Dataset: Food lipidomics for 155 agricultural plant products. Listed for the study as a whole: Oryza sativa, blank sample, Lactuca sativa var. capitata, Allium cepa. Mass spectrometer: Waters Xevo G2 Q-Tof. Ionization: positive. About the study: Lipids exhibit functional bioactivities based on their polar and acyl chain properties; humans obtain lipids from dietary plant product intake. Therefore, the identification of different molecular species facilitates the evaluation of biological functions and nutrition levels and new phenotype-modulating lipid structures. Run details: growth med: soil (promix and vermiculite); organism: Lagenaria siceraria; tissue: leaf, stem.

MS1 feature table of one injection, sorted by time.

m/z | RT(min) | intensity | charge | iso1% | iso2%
190.9554 | 10.08 | 1.1e3 | - | - | -
427.3804 | 10.08 | 5.9e2 | - | - | -
158.1547 | 10.08 | 4.0e2 | - | - | -
301.2204 | 10.08 | 7.6e2 | - | - | -
125.1049 | 10.08 | 6.9e2 | - | - | -
864.8755 | 10.08 | 5.5e2 | - | - | -
409.3812 | 10.09 | 7.3e2 | - | - | -
125.1080 | 10.09 | 5.6e2 | - | - | -
712.4837 | 10.09 | 9.1e2 | 1 | 33 | -
689.4957 | 10.10 | 3.8e2 | - | - | -
155.1183 | 10.10 | 6.7e2 | - | - | -
1036.9267 | 10.10 | 6.6e2 | - | - | -
910.8491 | 10.10 | 5.1e2 | 1 | 41 | -
756.5707 | 10.10 | 4.0e2 | - | - | -
693.4432 | 10.10 | 3.9e2 | 1 | 63 | -
871.5722 | 10.11 | 1.1e3 | - | - | -
893.5447 | 10.11 | 6.1e2 | - | - | -
691.5089 | 10.11 | 4.3e2 | - | - | -
1037.9294 | 10.11 | 7.6e2 | - | - | -
410.3757 | 10.11 | 4.0e2 | - | - | -
716.5192 | 10.11 | 3.4e2 | - | - | -
688.4928 | 10.12 | 9.4e2 | - | - | -
780.5495 | 10.12 | 6.6e2 | - | - | -
545.5079 | 10.12 | 4.7e2 | - | - | -
1058.9948 | 10.12 | 4.1e2 | - | - | -
1035.9210 | 10.12 | 3.5e2 | - | - | -
1429.9863 | 10.12 | 3.4e2 | - | - | -
114.0850 | 10.12 | 4.5e2 | - | - | -
714.4929 | 10.12 | 6.3e2 | - | - | -
958.8877 | 10.12 | 5.7e2 | - | - | -
756.5574 | 10.13 | 5.8e2 | - | - | -
958.8726 | 10.13 | 3.5e2 | - | - | -
392.2933 | 10.13 | 5.3e2 | - | - | -
910.8353 | 10.13 | 3.9e2 | - | - | -
1427.9416 | 10.13 | 3.6e2 | - | - | -
450.3443 | 10.13 | 3.5e2 | - | - | -
151.1262 | 10.14 | 4.3e2 | - | - | -
207.1576 | 10.14 | 3.2e2 | - | - | -
167.0353 | 10.14 | 4.2e2 | - | - | -
908.8720 | 10.14 | 3.2e2 | - | - | -
1059.0087 | 10.15 | 5.9e2 | - | - | -
911.8404 | 10.15 | 4.7e2 | - | - | -
984.8722 | 10.15 | 4.6e2 | 1 | 69 | -
907.5239 | 10.15 | 4.4e2 | - | - | -
139.1244 | 10.15 | 8.7e2 | - | - | -
301.2160 | 10.15 | 5.6e2 | - | - | -
537.4368 | 10.15 | 3.4e2 | - | - | -
688.4856 | 10.16 | 1.5e3 | - | - | -
910.8060 | 10.16 | 3.9e2 | - | - | -
1035.9294 | 10.16 | 3.4e2 | - | - | -
427.3727 | 10.16 | 5.0e2 | - | - | -
710.4696 | 10.16 | 4.2e2 | 1 | 42 | -
1059.9994 | 10.16 | 4.2e2 | - | - | -
716.5281 | 10.17 | 3.7e2 | - | - | -
167.0343 | 10.17 | 3.4e2 | - | - | -
893.5379 | 10.18 | 7.1e2 | - | - | -
1058.9912 | 10.18 | 4.1e2 | - | - | -
279.1662 | 10.18 | 3.3e2 | - | - | -
712.4814 | 10.19 | 6.6e2 | - | - | -
409.3825 | 10.19 | 4.9e2 | - | - | -
1049.8961 | 10.19 | 8.1e2 | - | - | -
1048.8505 | 10.19 | 4.3e2 | - | - | -
713.4952 | 10.19 | 3.4e2 | - | - | -
871.5566 | 10.20 | 6.4e2 | - | - | -
156.1384 | 10.20 | 5.6e2 | - | - | -
908.8563 | 10.20 | 6.9e2 | - | - | -
206.1546 | 10.20 | 4.4e2 | - | - | -
1091.9736 | 10.20 | 3.4e2 | - | - | -
190.9553 | 10.21 | 6.2e2 | - | - | -
199.1756 | 10.21 | 4.6e2 | - | - | -
118.0841 | 10.21 | 3.4e2 | - | - | -
188.9592 | 10.21 | 8.6e2 | - | - | -
893.5524 | 10.21 | 6.2e2 | - | - | -
710.4819 | 10.21 | 4.9e2 | - | - | -
199.1669 | 10.21 | 4.6e2 | - | - | -
894.5674 | 10.21 | 3.6e2 | - | - | -
990.8733 | 10.21 | 3.4e2 | - | - | -
170.1265 | 10.22 | 9.1e2 | - | - | -
142.1210 | 10.22 | 4.9e2 | - | - | -
190.9583 | 10.23 | 7.5e2 | - | - | -
689.4936 | 10.23 | 7.4e2 | - | - | -
125.1059 | 10.23 | 6.1e2 | - | - | -
688.4963 | 10.23 | 1.0e3 | - | - | -
976.8771 | 10.23 | 9.9e2 | - | - | -
714.5148 | 10.23 | 7.7e2 | - | - | -
392.2859 | 10.23 | 5.8e2 | - | - | -
301.2230 | 10.23 | 4.7e2 | - | - | -
693.4585 | 10.23 | 3.9e2 | - | - | -
137.1069 | 10.23 | 3.4e2 | - | - | -
852.8136 | 10.23 | 3.2e2 | - | - | -
714.5031 | 10.24 | 6.0e2 | - | - | -
756.5411 | 10.24 | 3.7e2 | - | - | -
125.1073 | 10.24 | 6.6e2 | - | - | -
170.1527 | 10.24 | 3.6e2 | - | - | -
909.8571 | 10.24 | 3.3e2 | - | - | -
205.0844 | 10.24 | 3.2e2 | - | - | -
149.9315 | 10.24 | 1.1e3 | - | - | -
871.5856 | 10.24 | 9.2e2 | - | - | -
1090.9247 | 10.24 | 5.8e2 | - | - | -
717.4309 | 10.24 | 4.5e2 | - | - | -
